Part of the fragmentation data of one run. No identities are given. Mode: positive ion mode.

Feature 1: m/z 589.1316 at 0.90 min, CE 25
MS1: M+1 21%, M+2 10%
strong (>30%): 423.0824
medium (5-30%): 381.0722 441.0950
weak (<5%): 261.0284 279.0396 321.0519 345.0523 363.0595 399.0827 464.1087

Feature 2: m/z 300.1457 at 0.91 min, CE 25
strong (>30%): 300.1458
weak (<5%): 75.0342 81.0708 83.0863 89.0606 97.1020 106.0658 111.1177 246.2312 264.2412

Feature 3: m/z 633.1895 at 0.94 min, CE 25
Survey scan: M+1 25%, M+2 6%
strong (>30%): 159.0285 291.0710
medium (5-30%): 365.1068

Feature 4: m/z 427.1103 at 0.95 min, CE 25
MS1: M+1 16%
strong (>30%): 159.0285 291.0710

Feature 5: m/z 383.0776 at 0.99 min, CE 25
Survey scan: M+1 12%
strong (>30%): 383.0780
medium (5-30%): 81.0709 95.0863 109.1017 203.0535 212.0894
weak (<5%): 92.9433 95.9524 155.0821

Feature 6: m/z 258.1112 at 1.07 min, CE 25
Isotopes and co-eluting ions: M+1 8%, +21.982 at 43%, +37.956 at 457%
strong (>30%): 104.1078 258.1117
medium (5-30%): 125.0006 184.0743
weak (<5%): 86.0974

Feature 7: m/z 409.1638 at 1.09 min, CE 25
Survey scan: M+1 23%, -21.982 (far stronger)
strong (>30%): 409.1636
weak (<5%): 102.2868

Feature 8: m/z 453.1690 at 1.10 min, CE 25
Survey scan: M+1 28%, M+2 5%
strong (>30%): 453.1687
weak (<5%): 113.2874

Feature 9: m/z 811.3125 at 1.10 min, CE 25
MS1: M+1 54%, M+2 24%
strong (>30%): 425.1377
weak (<5%): 184.0741

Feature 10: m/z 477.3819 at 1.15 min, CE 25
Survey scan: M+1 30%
strong (>30%): 102.1286

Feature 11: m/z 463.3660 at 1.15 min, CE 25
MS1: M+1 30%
strong (>30%): 88.1130

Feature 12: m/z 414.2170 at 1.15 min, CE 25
strong (>30%): 414.2169
weak (<5%): 103.5500

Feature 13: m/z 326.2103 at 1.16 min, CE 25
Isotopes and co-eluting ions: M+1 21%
strong (>30%): 266.1525 326.2107
medium (5-30%): 89.0606 117.0920 144.8807 239.0261 308.2314

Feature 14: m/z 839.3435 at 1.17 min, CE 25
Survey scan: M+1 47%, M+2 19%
strong (>30%): 425.1379 453.1691

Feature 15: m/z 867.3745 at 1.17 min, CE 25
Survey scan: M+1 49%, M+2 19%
strong (>30%): 453.1692

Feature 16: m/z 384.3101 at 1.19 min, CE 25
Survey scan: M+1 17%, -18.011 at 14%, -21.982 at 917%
strong (>30%): 384.3091
weak (<5%): 96.0735 96.0814

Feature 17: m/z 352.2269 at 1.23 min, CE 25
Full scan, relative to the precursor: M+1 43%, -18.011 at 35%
strong (>30%): 352.2230
medium (5-30%): 76.5462 98.2496 125.6074 128.4771 167.8292 228.2906 301.5329 301.5687

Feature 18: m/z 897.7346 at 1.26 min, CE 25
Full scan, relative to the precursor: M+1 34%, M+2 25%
strong (>30%): 897.7311
medium (5-30%): 230.1961
weak (<5%): 122.9256 201.9337 892.4050

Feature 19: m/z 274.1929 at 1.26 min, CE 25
strong (>30%): 88.0765 106.0871 256.2644

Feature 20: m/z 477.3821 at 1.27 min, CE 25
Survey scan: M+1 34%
strong (>30%): 102.1286

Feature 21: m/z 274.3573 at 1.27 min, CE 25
strong (>30%): 88.0767 106.0872 256.2646

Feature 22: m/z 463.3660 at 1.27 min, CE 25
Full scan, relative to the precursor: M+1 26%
strong (>30%): 88.1130
weak (<5%): 119.0864 120.0897 463.3703

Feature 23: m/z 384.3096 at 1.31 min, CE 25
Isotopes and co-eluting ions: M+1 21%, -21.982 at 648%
strong (>30%): 384.3088
weak (<5%): 96.0735 96.0811 185.9603

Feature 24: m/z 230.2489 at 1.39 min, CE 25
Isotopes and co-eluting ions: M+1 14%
strong (>30%): 230.2489
weak (<5%): 212.2380

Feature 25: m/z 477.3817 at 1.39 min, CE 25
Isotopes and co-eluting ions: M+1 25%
strong (>30%): 102.1286

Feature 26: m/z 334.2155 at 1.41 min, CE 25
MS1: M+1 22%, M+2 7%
strong (>30%): 80.1150 138.8312 168.0329 197.9792

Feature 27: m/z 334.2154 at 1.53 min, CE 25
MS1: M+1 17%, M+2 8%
strong (>30%): 334.2117
medium (5-30%): 110.9259 227.1629 290.9950
weak (<5%): 152.8511

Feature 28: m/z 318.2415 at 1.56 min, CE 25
strong (>30%): 318.2411
medium (5-30%): 256.2643
weak (<5%): 88.0767 227.2473 300.2902

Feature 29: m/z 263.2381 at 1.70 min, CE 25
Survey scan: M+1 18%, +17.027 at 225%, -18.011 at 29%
strong (>30%): 245.2274 263.2374
medium (5-30%): 81.0709 95.0863 109.1019 121.1019 123.1178 133.1019 147.1174 149.1331

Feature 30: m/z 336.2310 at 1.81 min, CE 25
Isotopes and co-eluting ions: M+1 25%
strong (>30%): 97.0816 144.8821 269.0584 336.2294

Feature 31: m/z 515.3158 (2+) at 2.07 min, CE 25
strong (>30%): 104.1079 515.3156
medium (5-30%): 86.0973 313.2742 478.3310 485.7786 926.5190
weak (<5%): 240.1004 449.1997 534.2888

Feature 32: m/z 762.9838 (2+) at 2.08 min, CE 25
strong (>30%): 104.1079
medium (5-30%): 184.0743 478.3317 515.3157 762.9811 926.5212
weak (<5%): 86.0974 485.7785 496.3423 1421.8618

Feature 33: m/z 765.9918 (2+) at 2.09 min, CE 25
strong (>30%): 104.1079 459.2500 518.3242
medium (5-30%): 86.0974 184.0738 1013.6609
weak (<5%): 146.9824 313.2732 496.3409

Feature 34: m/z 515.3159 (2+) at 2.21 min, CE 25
strong (>30%): 104.1079 515.3156
medium (5-30%): 226.8262 313.2754 478.3301 485.7764 926.5165
weak (<5%): 86.0974 184.0740 301.5316

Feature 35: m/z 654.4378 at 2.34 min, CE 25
strong (>30%): 184.0741 581.2446 637.3082
medium (5-30%): 282.9289 300.9393 525.1838 654.4384
weak (<5%): 104.1078 393.0881 459.2494

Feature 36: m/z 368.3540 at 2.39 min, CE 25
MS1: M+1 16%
strong (>30%): 309.2798 368.3527
weak (<5%): 340.2142

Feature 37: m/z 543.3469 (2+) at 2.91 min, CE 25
strong (>30%): 104.1078 543.3464
medium (5-30%): 86.0973 341.3067 506.3634 513.8097 982.5876
weak (<5%): 240.1004 477.2269 562.3198

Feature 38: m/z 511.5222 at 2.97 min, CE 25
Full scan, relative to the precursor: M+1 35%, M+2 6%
strong (>30%): 256.2644

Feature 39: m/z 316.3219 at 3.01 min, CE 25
strong (>30%): 256.2652 316.3188
medium (5-30%): 83.0868 84.9669 95.0866 107.0623 250.2796

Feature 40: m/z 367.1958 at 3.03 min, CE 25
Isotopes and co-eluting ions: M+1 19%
strong (>30%): 367.1956
weak (<5%): 90.9775 230.1017 339.2422

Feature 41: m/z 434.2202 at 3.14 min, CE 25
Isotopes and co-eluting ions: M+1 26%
strong (>30%): 304.2619
medium (5-30%): 354.2105
weak (<5%): 170.9584

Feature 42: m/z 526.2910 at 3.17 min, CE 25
strong (>30%): 104.1078 184.0741 465.2370 526.2893
medium (5-30%): 105.1112 167.9803 185.0776 186.0786 483.2475 508.3677

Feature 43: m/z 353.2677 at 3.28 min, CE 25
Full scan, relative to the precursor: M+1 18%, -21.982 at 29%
strong (>30%): 353.2685
medium (5-30%): 95.0862 121.1017 229.7370 279.2318
weak (<5%): 81.0708 97.1026 109.1023 135.1173 149.1327

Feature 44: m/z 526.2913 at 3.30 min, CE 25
strong (>30%): 104.1078 184.0741 465.2374 526.2887
medium (5-30%): 105.1112 167.9803 185.0774 186.0789 483.2445 508.3674

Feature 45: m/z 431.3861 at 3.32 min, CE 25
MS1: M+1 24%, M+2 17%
strong (>30%): 81.0707 83.0864 95.0863 131.0855 173.1337 175.1487 226.1817 228.1760 228.1986 389.2689

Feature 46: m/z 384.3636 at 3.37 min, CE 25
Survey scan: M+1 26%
strong (>30%): 384.3648
weak (<5%): 96.0818 96.0875 96.0950 108.0814 343.1958 356.2173

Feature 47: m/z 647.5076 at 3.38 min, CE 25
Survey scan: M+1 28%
strong (>30%): 366.2328
medium (5-30%): 338.2377
weak (<5%): 320.2267 384.2432 407.2598

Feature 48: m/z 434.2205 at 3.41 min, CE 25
strong (>30%): 304.2619
medium (5-30%): 354.2106
weak (<5%): 152.9483 170.9578 229.0624

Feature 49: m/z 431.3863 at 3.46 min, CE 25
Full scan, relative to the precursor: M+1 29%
strong (>30%): 81.0711 95.0869 107.0867 163.1486 173.1335 175.1492 228.1969 294.8804 372.1754

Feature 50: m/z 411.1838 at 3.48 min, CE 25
strong (>30%): 411.1843
medium (5-30%): 96.0002 99.0450 110.9274 122.0153 135.0744 170.9460 334.2756 343.1960

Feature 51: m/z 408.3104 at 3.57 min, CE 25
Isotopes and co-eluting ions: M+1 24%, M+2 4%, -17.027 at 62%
strong (>30%): 81.0195 94.0272 250.1786
medium (5-30%): 150.0898 164.1054 178.1212 206.1526 221.1760 266.1740 367.2364

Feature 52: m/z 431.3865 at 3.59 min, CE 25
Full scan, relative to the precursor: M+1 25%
strong (>30%): 81.0709 83.0863 90.9777 95.0864 107.0864 109.1020 163.1481 175.1478 228.1964
medium (5-30%): 325.2119

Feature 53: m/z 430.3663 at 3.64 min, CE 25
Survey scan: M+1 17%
strong (>30%): 151.6874 172.2325 252.3515 360.0347

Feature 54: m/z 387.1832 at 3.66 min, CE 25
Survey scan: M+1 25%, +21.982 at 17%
strong (>30%): 105.0708 387.1828
medium (5-30%): 250.8911
weak (<5%): 90.9772

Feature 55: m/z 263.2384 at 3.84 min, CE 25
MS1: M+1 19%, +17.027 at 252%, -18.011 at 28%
strong (>30%): 245.2274 263.2375
medium (5-30%): 81.0708 95.0864 109.1020 121.1020 123.1175 133.1018 149.1331 161.1330

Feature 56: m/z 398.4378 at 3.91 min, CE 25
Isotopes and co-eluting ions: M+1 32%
strong (>30%): 398.4372
weak (<5%): 84.9521 396.4474

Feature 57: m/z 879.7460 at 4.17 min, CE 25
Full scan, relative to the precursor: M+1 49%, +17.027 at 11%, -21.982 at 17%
strong (>30%): 879.7429
medium (5-30%): 577.5214 578.5271 579.5318 580.5366 597.4921 605.5496 606.5538
weak (<5%): 184.0750 623.4999

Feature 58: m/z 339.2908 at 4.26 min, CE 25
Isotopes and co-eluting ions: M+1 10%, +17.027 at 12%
strong (>30%): 279.2327 339.2899
medium (5-30%): 81.0709 83.0866 95.0862 109.1019 121.1019 135.1178 226.7972 233.2286

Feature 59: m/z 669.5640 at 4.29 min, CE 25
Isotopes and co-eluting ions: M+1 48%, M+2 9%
strong (>30%): 102.1286
weak (<5%): 327.9377 493.7892 558.1199

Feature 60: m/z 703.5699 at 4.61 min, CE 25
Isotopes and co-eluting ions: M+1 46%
strong (>30%): 394.2643
medium (5-30%): 366.2693
weak (<5%): 184.0739 348.2582 412.2725 435.2914 635.3881

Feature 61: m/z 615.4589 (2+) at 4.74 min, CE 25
strong (>30%): 89.0607 133.0866 177.1132
medium (5-30%): 102.0684 117.0925 124.0819 126.2067 231.2875 231.4129 746.1419

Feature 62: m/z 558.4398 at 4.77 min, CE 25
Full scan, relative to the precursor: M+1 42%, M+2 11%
strong (>30%): 256.2642 558.4384

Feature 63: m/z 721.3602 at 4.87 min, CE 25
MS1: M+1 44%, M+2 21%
strong (>30%): 721.3594
weak (<5%): 96.0648 97.0866 184.0740 227.9311 227.9550 296.9750 299.7382 327.2282

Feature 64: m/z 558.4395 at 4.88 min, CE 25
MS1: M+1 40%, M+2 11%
strong (>30%): 256.2645 558.4390
weak (<5%): 540.4277

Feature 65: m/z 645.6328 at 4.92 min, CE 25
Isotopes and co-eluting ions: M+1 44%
strong (>30%): 109.1022 293.2834 301.2898 310.3123 319.3010 577.1196
medium (5-30%): 95.0866 110.9206

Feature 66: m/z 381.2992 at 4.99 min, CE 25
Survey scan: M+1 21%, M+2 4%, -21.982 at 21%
strong (>30%): 381.2994
medium (5-30%): 164.9212
weak (<5%): 90.9781 137.0473

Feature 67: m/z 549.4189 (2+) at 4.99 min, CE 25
strong (>30%): 89.0607 133.0867 177.1128
medium (5-30%): 85.1019 87.0452 90.9776 95.0863 97.1025 102.0681 221.1385

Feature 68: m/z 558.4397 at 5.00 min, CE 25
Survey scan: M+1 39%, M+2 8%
strong (>30%): 256.2645 558.4390

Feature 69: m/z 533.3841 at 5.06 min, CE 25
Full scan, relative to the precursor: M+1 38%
strong (>30%): 533.3824
weak (<5%): 90.9778 164.0090 195.1007 465.2355

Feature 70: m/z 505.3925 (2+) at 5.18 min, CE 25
strong (>30%): 89.0608 133.0864 177.1125
medium (5-30%): 85.1019 155.0983 165.5610 199.1249 221.1398 278.0215 463.2240

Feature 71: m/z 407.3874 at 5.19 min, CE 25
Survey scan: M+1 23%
strong (>30%): 407.3874
weak (<5%): 144.8748 228.1659

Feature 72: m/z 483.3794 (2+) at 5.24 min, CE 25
strong (>30%): 89.0605 133.0868 177.1133
medium (5-30%): 85.1020 90.9773 189.1127 284.1792 342.3080 353.2467 415.2162

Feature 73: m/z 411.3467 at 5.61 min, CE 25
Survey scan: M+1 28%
strong (>30%): 411.3471
weak (<5%): 95.0865 99.0453 116.8842 192.8757 227.1862

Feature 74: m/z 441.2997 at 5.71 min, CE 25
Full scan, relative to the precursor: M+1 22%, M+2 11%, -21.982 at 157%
strong (>30%): 441.2967
medium (5-30%): 90.9778 315.1581
weak (<5%): 83.0864 129.0555 162.1348 271.8531 306.7978 359.7765

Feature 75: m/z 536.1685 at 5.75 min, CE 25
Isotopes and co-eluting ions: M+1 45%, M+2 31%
strong (>30%): 299.0627
medium (5-30%): 149.0454 167.0563 223.0641 239.0950 281.0517 344.9775 359.0294 415.0382 503.1101

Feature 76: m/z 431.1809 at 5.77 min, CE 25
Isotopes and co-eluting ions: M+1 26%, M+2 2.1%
strong (>30%): 431.1801
weak (<5%): 294.8784

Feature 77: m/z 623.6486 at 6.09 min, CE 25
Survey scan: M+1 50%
strong (>30%): 312.3272
weak (<5%): 184.0746

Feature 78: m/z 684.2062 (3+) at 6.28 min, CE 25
strong (>30%): 355.0710 359.0299 429.0905
medium (5-30%): 167.0568 225.0440 239.0960 299.0639 493.3874 494.3956 684.2104

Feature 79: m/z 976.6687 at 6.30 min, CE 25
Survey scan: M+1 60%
strong (>30%): 83.8744 301.5528
medium (5-30%): 131.5705 150.3964 191.0027 303.5517 395.9947

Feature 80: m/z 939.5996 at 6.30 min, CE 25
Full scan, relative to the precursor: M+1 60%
strong (>30%): 939.5977
weak (<5%): 234.8878 234.9176 661.4114

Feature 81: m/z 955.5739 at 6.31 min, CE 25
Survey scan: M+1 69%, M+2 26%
strong (>30%): 955.5728
weak (<5%): 238.8811

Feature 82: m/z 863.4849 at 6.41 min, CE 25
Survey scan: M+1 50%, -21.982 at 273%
strong (>30%): 863.4840
medium (5-30%): 461.2056 479.2166 509.2058 527.2170
weak (<5%): 95.9399 124.9380 184.0747 563.5059 589.5206

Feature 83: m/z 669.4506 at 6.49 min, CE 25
strong (>30%): 105.0703 387.2884
medium (5-30%): 124.8330 368.2029

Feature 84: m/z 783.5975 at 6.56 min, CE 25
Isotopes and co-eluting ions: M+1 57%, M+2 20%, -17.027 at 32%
strong (>30%): 126.0226 184.0741 462.2692 480.2794
medium (5-30%): 185.0772 319.2439 337.2534 355.2645
weak (<5%): 86.0975 159.1177

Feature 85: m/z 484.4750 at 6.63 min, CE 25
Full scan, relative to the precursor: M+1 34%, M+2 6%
strong (>30%): 200.2017 484.4745
medium (5-30%): 311.2953
weak (<5%): 84.0712 97.1020 121.1135 218.2116 228.2318 388.0316

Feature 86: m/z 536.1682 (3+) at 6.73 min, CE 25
strong (>30%): 299.0628
medium (5-30%): 167.0564 223.0650 239.0963 281.0532 344.9776 359.0302 415.0387 503.1096 519.1393

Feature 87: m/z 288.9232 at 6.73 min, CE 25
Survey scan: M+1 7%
strong (>30%): 90.9776 220.9355

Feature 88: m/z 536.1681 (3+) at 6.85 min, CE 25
strong (>30%): 299.0627
medium (5-30%): 167.0559 223.0645 239.0961 301.5426 344.9771 359.0292 415.0381 503.1099 519.1431

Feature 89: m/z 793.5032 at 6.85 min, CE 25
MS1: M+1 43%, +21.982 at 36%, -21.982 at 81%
strong (>30%): 184.0741 337.2749 457.2339
medium (5-30%): 120.9667 185.0777 359.2568
weak (<5%): 86.0976 125.0003

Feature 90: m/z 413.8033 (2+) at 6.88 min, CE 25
strong (>30%): 184.0740
medium (5-30%): 86.0975 301.1428 331.2650 387.2903 643.5339
weak (<5%): 90.9778 175.1491 189.0174 413.8013

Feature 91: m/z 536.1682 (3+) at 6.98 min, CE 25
strong (>30%): 299.0629
medium (5-30%): 167.0563 239.0957 256.2643 281.0513 344.9782 359.0295 415.0388 503.1093
weak (<5%): 149.0464

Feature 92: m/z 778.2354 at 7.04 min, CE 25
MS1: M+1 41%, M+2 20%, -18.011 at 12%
strong (>30%): 184.0741 299.0621 355.0708 357.0689
medium (5-30%): 223.0643 285.0099 301.0601 356.0718 359.0294 361.0277

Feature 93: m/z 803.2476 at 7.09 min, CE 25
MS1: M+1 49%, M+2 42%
strong (>30%): 184.0741
medium (5-30%): 86.0973
weak (<5%): 125.0006 185.0775

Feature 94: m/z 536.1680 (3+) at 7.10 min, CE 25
strong (>30%): 299.0628
medium (5-30%): 149.0453 167.0559 239.0956 281.0521 344.9770 359.0306 415.0387 503.1083 519.1388

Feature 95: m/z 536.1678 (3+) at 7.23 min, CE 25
strong (>30%): 299.0628
medium (5-30%): 149.0456 167.0561 239.0964 281.0527 344.9792 359.0287 415.0384 503.1090 519.1371

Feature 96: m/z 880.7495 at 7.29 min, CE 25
strong (>30%): 184.0742
medium (5-30%): 86.0974 185.0777 186.0786 880.7486
weak (<5%): 125.0005 579.5362

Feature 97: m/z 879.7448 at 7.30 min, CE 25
strong (>30%): 184.0741
medium (5-30%): 86.0974 185.0775 879.7401
weak (<5%): 125.0005

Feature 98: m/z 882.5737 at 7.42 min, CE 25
strong (>30%): 184.0741
medium (5-30%): 86.0974 222.0896 577.5232 599.5036 625.5207
weak (<5%): 97.9700 578.3859 580.5398 603.5353

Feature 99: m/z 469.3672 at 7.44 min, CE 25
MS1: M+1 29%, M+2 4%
strong (>30%): 469.3702
weak (<5%): 89.0609 102.1292 154.8234 168.0312 329.1768

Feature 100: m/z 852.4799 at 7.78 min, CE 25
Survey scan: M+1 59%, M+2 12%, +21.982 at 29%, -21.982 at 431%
strong (>30%): 765.4476
medium (5-30%): 146.9825 184.0744 437.2057 509.2061 552.5085 577.5217 578.5253 669.4889 852.4713

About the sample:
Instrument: Thermo Q Exactive Plus Orbitrap
Method: positive mode, reversed phase C18
Run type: pooled QC
Run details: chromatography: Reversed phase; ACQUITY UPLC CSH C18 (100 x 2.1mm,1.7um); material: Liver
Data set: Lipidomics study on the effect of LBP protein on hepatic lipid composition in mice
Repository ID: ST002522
